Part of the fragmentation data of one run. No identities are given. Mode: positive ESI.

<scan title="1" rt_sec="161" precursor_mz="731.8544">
<mzs>116.0884 172.1103 226.1186 227.1208 244.1303 380.1617 391.1856 392.9727 413.7358 414.2090 437.1781 454.2082 533.7675 637.8268 639.2836 646.3206 646.8232 647.3247 666.3081 672.8049 723.3280 731.8524</mzs>
<intensities>18 17 44 16 83 23 16 17 18 17 16 24 17 18 17 38 45 48 20 23 30 100</intensities>
</scan>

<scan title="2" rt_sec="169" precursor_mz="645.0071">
<mzs>127.0884 145.0606 147.0738 155.0808 227.1054 233.0606 240.1607 244.1279 245.1245 252.1340 342.1349 343.1247 420.2343 525.1445 550.3136 574.3266 582.3003 593.3107 598.7803 623.3414 642.8413 645.0003</mzs>
<intensities>57 15 22 100 14 13 14 32 13 38 14 14 14 13 14 14 13 24 14 23 14 14</intensities>
</scan>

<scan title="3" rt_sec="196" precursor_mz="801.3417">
<mzs>231.0571 233.0888 248.0916 249.1560 250.1173 251.0955 277.1570 278.1104 278.1616 279.1078 374.1730 391.1974 392.1980 411.1490 472.2771 507.2153 546.7789 555.2541 669.2928 686.2830 783.3049 801.3394</mzs>
<intensities>21 25 35 36 53 18 26 100 27 26 21 69 52 48 24 19 19 19 25 25 19 38</intensities>
</scan>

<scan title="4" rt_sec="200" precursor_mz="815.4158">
<mzs>216.1008 243.1337 272.1330 285.1298 318.1836 350.1088 394.6965 517.2890 581.8188 582.7590 608.2796 608.8093 619.3116 672.3613 680.3747 696.8169 706.4372 717.9067 722.5161 782.7177 807.5891 815.4177</mzs>
<intensities>23 12 12 13 12 13 15 14 15 14 12 14 17 12 12 17 14 15 14 17 18 100</intensities>
</scan>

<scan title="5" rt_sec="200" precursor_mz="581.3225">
<mzs>116.0678 148.0608 187.1117 216.0979 241.0926 258.1069 266.1454 271.1075 279.1325 280.1368 283.1227 301.1524 309.6956 310.1925 340.1406 343.1287 355.7067 356.2055 358.2213 455.1726 491.2963 544.2767</mzs>
<intensities>23 18 17 14 12 15 16 12 100 36 12 11 21 17 14 14 11 11 14 23 11 15</intensities>
</scan>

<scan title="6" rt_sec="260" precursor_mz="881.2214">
<mzs>127.0557 130.0625 205.0844 230.1079 279.1301 308.6985 312.2116 339.1973 369.2513 374.2071 415.2244 430.2404 457.2813 529.3071 632.3220 638.8754 666.3121 682.3638 761.3795 813.0827 861.4709 875.9664</mzs>
<intensities>13 14 19 12 100 16 14 23 14 12 13 12 13 15 15 13 19 19 15 14 13 14</intensities>
</scan>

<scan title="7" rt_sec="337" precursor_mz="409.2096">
<mzs>120.9926 136.0704 144.0425 165.0974 172.0381 173.0419 185.8277 190.0483 191.0530 193.8608 222.9130 229.9846 231.8999 239.1331 244.9598 277.1471 309.1636 325.1682 335.1353 335.1845 336.1424 343.1987</mzs>
<intensities>9 7 9 11 47 15 8 100 22 8 10 9 8 8 8 11 9 8 16 7 16 7</intensities>
</scan>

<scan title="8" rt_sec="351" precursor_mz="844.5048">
<mzs>130.0651 199.1108 215.1402 216.1428 230.1085 250.1961 276.0167 373.1628 385.2012 416.2104 432.2147 437.2527 453.1809 516.6839 543.2802 551.2464 585.3588 600.8118 600.9189 663.2794 665.9751 753.9014</mzs>
<intensities>12 18 100 21 12 15 14 11 12 12 13 16 17 11 17 12 15 13 15 14 13 12</intensities>
</scan>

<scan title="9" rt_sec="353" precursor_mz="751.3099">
<mzs>84.0450 167.1164 173.1264 185.0725 203.0996 234.1152 283.1362 319.2236 336.1184 337.1177 338.0987 352.0832 414.8081 437.1973 437.2671 438.1946 440.1985 550.8681 560.2816 562.9810 590.0138 617.7497</mzs>
<intensities>8 8 7 7 8 8 8 8 39 21 9 7 9 100 7 36 7 7 7 7 9 8</intensities>
</scan>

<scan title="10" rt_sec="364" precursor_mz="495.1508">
<mzs>161.0232 173.0086 179.0695 184.9832 199.0236 208.0044 218.0779 227.0457 234.9492 299.9737 303.1238 306.9167 311.2644 314.9755 344.8874 345.0240 382.1091 391.1540 437.1909 438.1963 438.2526 476.2209</mzs>
<intensities>8 7 9 10 12 10 8 8 9 10 7 8 11 12 7 8 9 7 100 36 8 7</intensities>
</scan>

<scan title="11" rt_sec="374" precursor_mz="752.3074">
<mzs>105.0731 113.1324 135.0028 147.0620 151.0104 184.0704 220.9584 249.1718 267.9255 308.3044 328.1610 337.1032 338.3023 352.9526 363.2826 370.9651 435.2365 437.1913 438.0986 438.1985 516.2972 616.4209</mzs>
<intensities>16 11 12 12 11 11 13 11 12 10 11 42 11 11 10 13 10 100 10 22 10 12</intensities>
</scan>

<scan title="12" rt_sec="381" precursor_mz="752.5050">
<mzs>129.1010 186.1342 272.2873 297.1950 301.1109 303.1187 334.9627 337.1042 338.1064 338.3015 338.3821 339.3246 342.1465 377.2983 381.3442 390.2623 435.9795 437.1914 438.1975 439.1955 567.7551 645.8650</mzs>
<intensities>3 3 4 3 4 4 4 26 10 19 4 3 4 4 4 4 4 100 27 6 4 4</intensities>
</scan>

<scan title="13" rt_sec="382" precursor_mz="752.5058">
<mzs>102.0549 153.9168 162.0441 170.9597 174.0903 184.0733 200.1022 277.8461 290.9058 303.1223 312.3424 336.1181 337.1038 338.1076 338.3018 339.1134 339.3058 357.1445 364.1891 437.1927 438.1961 439.1988</mzs>
<intensities>5 4 4 4 4 6 5 4 4 5 4 7 42 10 27 6 14 6 4 100 24 11</intensities>
</scan>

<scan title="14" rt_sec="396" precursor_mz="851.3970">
<mzs>135.0035 163.8075 184.0690 220.0641 295.1013 324.0329 336.1170 343.1141 353.2105 426.0456 435.1739 437.1929 437.2777 438.1197 438.1960 439.1944 563.5471 573.8914 587.9489 775.2444 808.0019 808.9990</mzs>
<intensities>5 6 8 7 7 5 5 5 6 6 9 100 8 5 20 8 5 5 6 6 14 10</intensities>
</scan>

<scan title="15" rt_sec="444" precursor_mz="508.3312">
<mzs>96.0898 111.0446 142.0643 155.0680 171.0739 183.0040 200.1976 243.1129 246.9551 275.0166 277.2166 279.8940 298.3199 336.3150 366.1489 367.3291 406.7659 433.1364 447.6704 478.2012 506.6021 508.3333</mzs>
<intensities>13 12 13 12 13 12 13 12 12 12 13 13 12 14 17 22 14 11 12 12 12 100</intensities>
</scan>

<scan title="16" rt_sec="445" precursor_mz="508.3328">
<mzs>107.1084 120.0063 129.0513 133.0840 141.0662 148.0762 155.0680 175.0410 188.0320 244.1236 252.9959 260.1090 262.1006 263.1346 287.9194 288.1555 330.0725 337.1016 367.3238 368.3166 381.1886 508.3278</mzs>
<intensities>17 18 19 22 19 22 18 21 20 16 16 17 19 19 18 16 17 20 35 16 18 100</intensities>
</scan>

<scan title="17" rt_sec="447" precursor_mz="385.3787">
<mzs>80.9466 81.0684 135.0842 151.0762 195.0110 220.2112 225.0429 239.0929 303.1320 318.9071 323.8535 324.3249 325.3350 327.1963 331.1456 344.1712 366.3654 383.2131</mzs>
<intensities>11 12 8 11 11 15 8 7 9 6 11 100 16 9 10 8 13 6</intensities>
</scan>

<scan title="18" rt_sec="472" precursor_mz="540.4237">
<mzs>88.0760 116.0798 127.0738 169.0864 183.1707 197.0808 213.1216 215.0967 241.1106 265.0793 270.2772 271.2798 286.3058 288.2884 297.1687 299.1823 319.8594 392.3145 516.4437 518.0215 538.3144 540.4266</mzs>
<intensities>14 17 13 56 15 54 14 17 14 14 100 51 14 14 28 14 14 13 13 14 12 46</intensities>
</scan>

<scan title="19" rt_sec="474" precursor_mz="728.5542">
<mzs>86.0984 96.0936 135.0103 184.0712 185.0777 265.2573 294.3126 328.7769 337.2709 338.2739 338.3439 339.2879 340.2924 364.2719 377.2537 390.2643 545.5009 574.5718 577.1096 585.5338 586.4500 587.5351</mzs>
<intensities>11 10 9 100 9 12 9 9 16 10 9 29 9 9 9 10 11 10 9 15 9 15</intensities>
</scan>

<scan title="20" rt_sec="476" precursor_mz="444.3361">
<mzs>117.8666 133.0726 144.9459 185.1537 188.1030 213.0029 237.9451 245.1249 246.1468 255.1729 272.8945 275.2740 280.8362 284.2848 291.9816 301.1595 326.9093 330.0474 337.4012 343.2063 436.7436 444.3349</mzs>
<intensities>36 26 26 28 30 19 23 24 24 21 31 24 22 24 24 20 25 25 15 20 16 100</intensities>
</scan>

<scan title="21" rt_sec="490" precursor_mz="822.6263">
<mzs>138.9047 184.0734 185.0858 254.8331 264.2677 339.2951 383.1474 386.1455 426.0290 485.1907 518.3973 546.6069 597.4974 642.2121 708.4888 741.5450 756.5885 759.5934 766.5585 767.5743 767.5980 784.4149</mzs>
<intensities>7 100 8 9 7 9 7 7 7 7 8 7 10 8 13 9 9 7 13 8 10 9</intensities>
</scan>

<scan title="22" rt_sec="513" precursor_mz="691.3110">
<mzs>85.0998 97.0987 119.0825 148.0853 162.1021 163.0933 165.1118 177.1196 184.0723 195.9701 210.1170 268.8863 301.2041 339.2834 341.3267 359.2849 423.8080 449.1901 489.3067 611.9672 614.2758 691.3115</mzs>
<intensities>9 10 8 9 12 8 10 10 36 8 8 8 9 9 8 8 8 8 9 8 8 100</intensities>
</scan>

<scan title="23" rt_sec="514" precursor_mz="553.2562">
<mzs>100.0486 119.0904 124.8807 125.0918 129.0558 134.9989 175.0621 200.8621 244.1579 286.3027 299.0554 327.1984 366.1187 403.1977 418.0738 419.1435 419.1862 491.3143 550.6302 551.3768 551.5823 553.2576</mzs>
<intensities>6 7 6 6 6 9 6 6 7 6 5 6 6 6 6 6 14 7 6 5 6 100</intensities>
</scan>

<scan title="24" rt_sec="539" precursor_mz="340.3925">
<mzs>108.0547 125.0918 135.0056 143.0873 148.8294 176.9819 199.1020 214.0948 225.0967 258.1503 268.2802 270.2504 296.1527 296.2016 297.1500 298.1480 324.3311 340.3931</mzs>
<intensities>13 12 12 14 12 10 12 11 11 14 8 8 7 6 8 7 17 100</intensities>
</scan>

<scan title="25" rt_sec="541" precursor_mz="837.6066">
<mzs>92.0601 146.9801 155.1819 172.1232 177.1105 184.0723 185.0773 222.2249 327.2217 462.3287 532.3763 577.5072 635.5590 657.5187 717.5283 766.4625 766.5726 770.6013 774.5022 777.5901 782.5754 783.5721</mzs>
<intensities>9 15 12 11 9 100 16 9 9 9 9 9 9 9 10 10 11 10 9 12 20 9</intensities>
</scan>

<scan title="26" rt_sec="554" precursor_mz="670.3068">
<mzs>133.0976 178.1182 184.0735 198.0151 198.9785 231.0831 331.0045 407.1425 485.0872 522.2648 533.6152 541.1569 542.1699 597.2194 597.3364 597.4401 598.2280 599.2263 600.2168 653.2804 654.2849 655.2766</mzs>
<intensities>10 11 16 10 11 10 10 14 13 10 10 37 13 100 16 10 35 11 10 82 34 18</intensities>
</scan>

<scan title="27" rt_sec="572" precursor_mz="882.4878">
<mzs>106.9520 146.9799 184.0734 239.0252 247.9743 265.9829 268.8208 283.9999 305.9754 306.9827 312.9463 457.4387 470.7744 523.8606 550.2515 579.5811 675.6636 710.8340 752.5031 756.5435 768.5659 882.4877</mzs>
<intensities>15 20 59 12 12 13 14 12 100 29 12 15 14 12 12 16 13 12 12 12 13 29</intensities>
</scan>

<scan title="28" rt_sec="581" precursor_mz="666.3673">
<mzs>103.0475 134.0191 176.0315 190.1041 215.1441 216.1421 279.1159 280.1186 335.1737 377.1017 433.1630 453.1193 509.1811 511.1770 565.2499 566.2515 621.3102 621.4565 622.3167 623.3240 645.3074 666.3738</mzs>
<intensities>11 14 11 13 14 15 15 13 28 10 10 40 40 11 26 27 100 10 34 14 16 12</intensities>
</scan>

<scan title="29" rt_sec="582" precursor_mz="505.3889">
<mzs>80.0550 87.0419 89.0610 99.1183 111.1139 128.1497 133.0875 135.0984 146.0899 155.0979 177.1125 178.1266 198.0855 210.1223 221.1414 253.2840 265.1658 341.3356 342.3453 357.8738 385.3613 413.2835</mzs>
<intensities>35 24 45 24 24 23 100 25 26 24 67 22 24 28 29 27 24 25 43 24 33 28</intensities>
</scan>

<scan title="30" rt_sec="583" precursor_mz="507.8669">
<mzs>119.0806 133.0855 144.0715 155.0956 176.0764 188.0989 210.9424 217.0960 219.1247 221.1382 241.0402 244.0340 287.0200 315.2938 319.7322 331.1792 337.9532 362.2383 373.2207 437.2345 461.2534 463.3991</mzs>
<intensities>44 100 46 37 42 45 34 34 42 35 49 37 38 43 34 41 40 41 37 36 34 41</intensities>
</scan>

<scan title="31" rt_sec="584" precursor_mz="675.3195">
<mzs>129.9065 135.0036 152.0089 184.0734 190.0164 195.9787 204.1153 217.1076 232.8943 280.1206 322.1288 333.1898 334.1848 378.1950 384.2148 495.3063 542.2383 615.4500 620.2826 670.9454 673.4504 675.3185</mzs>
<intensities>9 8 8 7 7 9 6 6 7 7 6 9 9 6 6 6 10 6 7 7 6 100</intensities>
</scan>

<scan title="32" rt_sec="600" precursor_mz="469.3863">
<mzs>80.9450 128.9497 129.1100 136.0518 176.0656 184.8925 216.9200 242.8456 275.1320 282.1202 295.3062 302.8107 337.1236 343.1251 343.2098 354.3285 384.1170 399.7363 409.1833 411.3173 467.5396 469.3852</mzs>
<intensities>10 8 9 10 9 15 12 9 15 12 9 10 11 9 11 9 12 9 12 11 11 100</intensities>
</scan>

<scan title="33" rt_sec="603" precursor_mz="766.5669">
<mzs>87.0493 131.9080 146.9802 174.1008 184.0719 211.0404 226.9521 288.9325 319.2096 370.0358 382.7665 387.2632 506.8980 515.3698 577.5163 623.2069 625.5095 707.4861 762.5919 763.5938 764.5478 766.5660</mzs>
<intensities>14 16 14 16 100 17 32 18 14 16 14 17 15 16 14 16 14 32 19 22 20 75</intensities>
</scan>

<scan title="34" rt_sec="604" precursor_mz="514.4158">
<mzs>117.0911 135.0060 138.9027 146.9297 162.9997 175.0361 175.1465 184.8878 186.8946 190.0138 256.2764 258.2756 282.2776 285.1304 298.3034 425.7263 453.2280 480.3173 511.5501 512.3942 512.5581 514.4162</mzs>
<intensities>27 25 28 26 22 21 25 38 23 25 22 28 32 23 25 32 22 23 50 23 28 100</intensities>
</scan>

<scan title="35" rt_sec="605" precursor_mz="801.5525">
<mzs>81.0810 97.0648 149.1354 176.0672 184.0727 184.8401 184.9996 190.0274 194.9999 197.2163 201.7874 219.1736 220.1766 234.1458 292.0157 349.9530 361.2777 395.9065 458.8312 518.6515 557.4857 723.4738</mzs>
<intensities>6 6 7 8 31 7 9 6 8 6 8 100 7 7 8 6 6 7 7 9 7 7</intensities>
</scan>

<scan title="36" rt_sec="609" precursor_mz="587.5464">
<mzs>83.0620 104.1238 133.0749 135.0036 158.9615 168.0480 177.0880 177.1171 208.8829 216.9201 226.9510 252.8762 266.9441 287.1545 294.0404 294.1563 329.0299 344.7993 358.1408 378.1907 441.2853 587.5452</mzs>
<intensities>13 13 13 17 15 14 17 14 13 14 14 16 15 17 17 13 13 14 13 17 24 100</intensities>
</scan>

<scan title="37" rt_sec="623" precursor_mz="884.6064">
<mzs>135.0057 162.7963 216.9214 219.1360 242.2201 283.9929 303.9841 305.9764 306.0100 325.0876 342.7936 353.6849 507.7032 552.5065 598.7515 693.9545 755.5059 756.5554 780.6332 816.5748 837.5775 884.6058</mzs>
<intensities>10 11 10 15 10 10 14 14 13 10 10 12 10 11 10 11 11 11 12 13 11 100</intensities>
</scan>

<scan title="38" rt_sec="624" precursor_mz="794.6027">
<mzs>144.1570 167.9833 175.1539 184.0729 185.0753 192.1347 195.0045 198.9758 216.9256 222.0145 261.9555 509.5906 547.4434 559.4953 589.5477 606.5350 608.4999 625.5156 733.5113 735.5248 792.6008 794.5986</mzs>
<intensities>11 22 12 100 12 14 18 21 18 11 13 11 11 11 13 11 11 11 17 12 11 16</intensities>
</scan>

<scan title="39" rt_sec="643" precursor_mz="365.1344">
<mzs>47.9302 61.9777 87.9942 90.9747 112.0801 138.9052 163.0531 167.1451 183.1848 194.0857 195.8483 196.0960 198.0858 265.1321 282.3113 293.0941 295.1465 298.9117 299.1764 307.1685 330.1999 363.1663</mzs>
<intensities>43 80 100 46 51 40 72 56 43 77 36 70 62 47 39 52 49 38 84 45 31 37</intensities>
</scan>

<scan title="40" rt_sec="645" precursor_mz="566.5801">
<mzs>89.0565 104.0083 109.0990 131.0942 176.0632 177.1040 206.8982 210.9221 216.9349 246.8805 249.1095 281.2931 282.2821 282.3181 283.2842 299.3031 300.2946 300.8012 310.3094 311.3143 436.4325 520.5685</mzs>
<intensities>12 12 14 13 12 12 13 12 13 12 12 14 100 21 26 31 12 13 64 19 13 13</intensities>
</scan>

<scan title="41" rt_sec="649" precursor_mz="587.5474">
<mzs>80.9470 116.9965 121.0279 123.0417 135.0523 152.1514 158.9670 175.0520 176.0687 192.0224 196.9710 206.8998 216.9226 232.9978 260.8637 282.8392 285.8057 286.8115 312.8385 445.9069 468.8373 587.5505</mzs>
<intensities>9 7 7 10 8 8 8 8 8 9 10 7 11 8 8 10 8 9 7 7 7 100</intensities>
</scan>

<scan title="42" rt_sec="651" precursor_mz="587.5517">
<mzs>107.9684 138.9064 147.0168 148.0062 151.0085 186.9086 190.0306 194.0166 216.9288 230.0398 235.9049 253.2562 256.8214 281.2237 285.8228 307.9776 314.8533 333.8841 346.7964 397.3011 564.4602 587.5486</mzs>
<intensities>9 9 8 7 8 7 9 11 7 7 7 10 7 8 9 7 7 7 8 7 7 100</intensities>
</scan>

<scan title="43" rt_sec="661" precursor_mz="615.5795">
<mzs>80.9486 106.8823 169.1243 182.0963 205.1247 216.9241 226.9470 228.2156 233.0307 241.0430 242.8534 243.9260 268.8442 311.3068 324.9892 328.7702 382.8365 414.9459 555.2628 559.5216 613.4657 615.5809</mzs>
<intensities>10 8 12 11 10 9 12 8 9 11 9 8 11 9 9 9 13 10 11 9 9 100</intensities>
</scan>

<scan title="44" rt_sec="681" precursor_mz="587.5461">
<mzs>147.0169 152.0084 158.9585 162.0511 168.9997 213.0051 216.9247 218.9270 227.2819 229.0054 244.8564 245.0277 277.1895 283.2592 315.0172 404.2071 459.3236 548.5967 551.8935 585.4482 585.5273 587.5456</mzs>
<intensities>9 10 24 9 11 10 11 10 9 13 10 9 12 10 10 10 9 12 10 14 10 100</intensities>
</scan>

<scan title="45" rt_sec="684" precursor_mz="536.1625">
<mzs>132.9898 149.0413 151.0420 163.0017 184.2294 250.2552 262.2451 281.2932 282.2815 283.2747 299.0637 299.3040 301.0534 326.8008 344.9735 361.0237 374.8227 398.3654 408.0213 415.0323 506.1318 533.2708</mzs>
<intensities>53 44 44 81 49 43 66 100 66 49 97 49 50 50 61 63 46 45 44 54 61 44</intensities>
</scan>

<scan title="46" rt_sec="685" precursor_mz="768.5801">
<mzs>125.0226 166.1051 175.1354 184.0714 184.1026 185.0397 185.0722 196.8698 202.1004 203.8905 218.9203 220.9079 222.9454 226.9512 242.9258 248.7637 256.9124 294.9369 341.1904 684.6429 707.4829 709.5165</mzs>
<intensities>12 10 12 100 10 14 21 11 10 12 11 11 11 19 11 11 11 12 11 11 13 10</intensities>
</scan>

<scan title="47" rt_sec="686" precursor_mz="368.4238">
<mzs>87.9770 111.0926 119.0021 135.0039 148.0808 161.0683 162.9965 171.0710 176.0652 189.1126 198.0709 225.0726 230.0928 261.1387 263.1955 278.9034 284.0797 295.0426 301.0070 324.3219 340.3426 368.4226</mzs>
<intensities>6 8 8 16 10 7 9 8 7 7 10 6 6 7 11 6 9 7 6 13 6 100</intensities>
</scan>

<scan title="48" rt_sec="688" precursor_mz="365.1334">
<mzs>90.9768 158.9658 161.0226 162.9963 184.8879 195.0994 212.0369 213.1209 223.1082 226.0276 227.0329 230.0170 239.8888 249.2463 261.1061 264.1472 265.1465 267.1670 275.0618 363.1867</mzs>
<intensities>60 54 40 100 60 61 34 42 32 38 43 37 43 27 45 35 38 26 39 58</intensities>
</scan>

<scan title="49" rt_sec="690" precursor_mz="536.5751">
<mzs>90.9800 120.9837 147.9987 158.9623 208.8911 216.9209 218.9190 226.9516 230.9833 262.2561 264.8511 269.1110 282.2786 286.8204 293.9016 299.0594 299.3036 300.3040 328.9967 344.9756 402.8201 536.5719</mzs>
<intensities>16 13 14 14 14 27 32 12 14 12 12 15 46 14 12 18 31 12 15 14 16 100</intensities>
</scan>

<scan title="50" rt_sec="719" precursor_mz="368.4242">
<mzs>96.0881 104.0124 105.0652 107.0881 109.1115 131.0920 134.0147 147.1129 161.0766 162.0494 162.9972 168.0379 195.1227 216.1043 230.1359 231.1231 246.2283 255.1289 295.1189 324.3270 347.7220 368.4254</mzs>
<intensities>9 6 9 8 10 11 9 8 8 7 10 6 9 9 8 6 8 8 6 7 9 100</intensities>
</scan>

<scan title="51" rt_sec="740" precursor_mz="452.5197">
<mzs>90.9809 104.0105 107.9684 120.9908 134.0194 176.0582 186.0750 189.0097 192.2236 195.9680 204.0305 206.8942 214.9488 239.1524 262.0918 270.0065 292.0333 304.1241 360.1270 411.2218 450.7646 452.5208</mzs>
<intensities>21 11 17 14 15 15 15 13 15 12 14 12 11 17 14 17 12 10 11 12 13 100</intensities>
</scan>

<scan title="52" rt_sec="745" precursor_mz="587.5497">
<mzs>90.9770 107.0655 107.9724 128.9500 147.0118 152.0067 158.9616 162.9998 166.0955 167.1142 190.0275 206.8941 208.8947 216.9218 218.9181 226.9560 228.0238 329.2360 383.0083 394.9228 501.3775 587.5507</mzs>
<intensities>12 12 11 13 13 12 13 11 14 12 24 21 13 26 11 18 12 11 11 15 13 100</intensities>
</scan>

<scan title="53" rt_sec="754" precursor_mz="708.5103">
<mzs>149.0020 199.0549 200.9525 216.9245 218.9158 226.9543 266.8465 363.1811 400.8288 458.8954 470.3576 495.2675 496.2758 497.2693 551.3289 552.3333 607.3913 608.3912 609.4022 663.4547 664.4573 665.4629</mzs>
<intensities>16 14 17 15 20 15 18 16 17 15 17 100 17 23 91 50 95 36 24 95 74 18</intensities>
</scan>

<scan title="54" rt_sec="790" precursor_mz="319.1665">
<mzs>107.0611 108.0631 111.0740 111.0991 127.1165 149.0916 154.9047 173.0923 185.0833 213.1132 214.1234 218.1279 221.0885 227.1416 236.1067 237.1124 238.1126 257.9334 262.1134 278.1378 279.1275 319.1664</mzs>
<intensities>16 14 12 14 12 14 14 13 12 53 28 13 11 13 18 33 16 12 24 13 16 100</intensities>
</scan>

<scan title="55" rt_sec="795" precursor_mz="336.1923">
<mzs>107.0601 118.0845 123.0633 123.9448 148.0852 172.0877 173.0910 213.1119 215.1081 237.1206 253.1180 253.1392 254.1381 255.1410 281.1191 295.1659 296.1504 297.1638 319.1697 320.1598 331.8118 336.1956</mzs>
<intensities>27 16 16 14 28 29 15 49 14 14 16 17 21 24 16 28 100 25 24 16 14 56</intensities>
</scan>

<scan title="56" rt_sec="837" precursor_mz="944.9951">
<mzs>197.0960 233.1215 538.7338 609.9429 645.7231 693.8029 695.5738 718.7592 721.6347 744.7585 750.5911 752.9184 762.1267 762.5219 803.8705 808.4593 818.7509 827.7228 866.9186 910.4909 935.7004 944.9938</mzs>
<intensities>53 34 34 40 52 40 36 53 34 46 34 43 50 39 37 36 34 35 35 36 37 100</intensities>
</scan>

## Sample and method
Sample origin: Homo sapiens
MS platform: maXis
This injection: material: sputum; method: C18 reversed-phase, positive ESI, maXis qTOF
Data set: Cross Sectional CF Sputum Samples
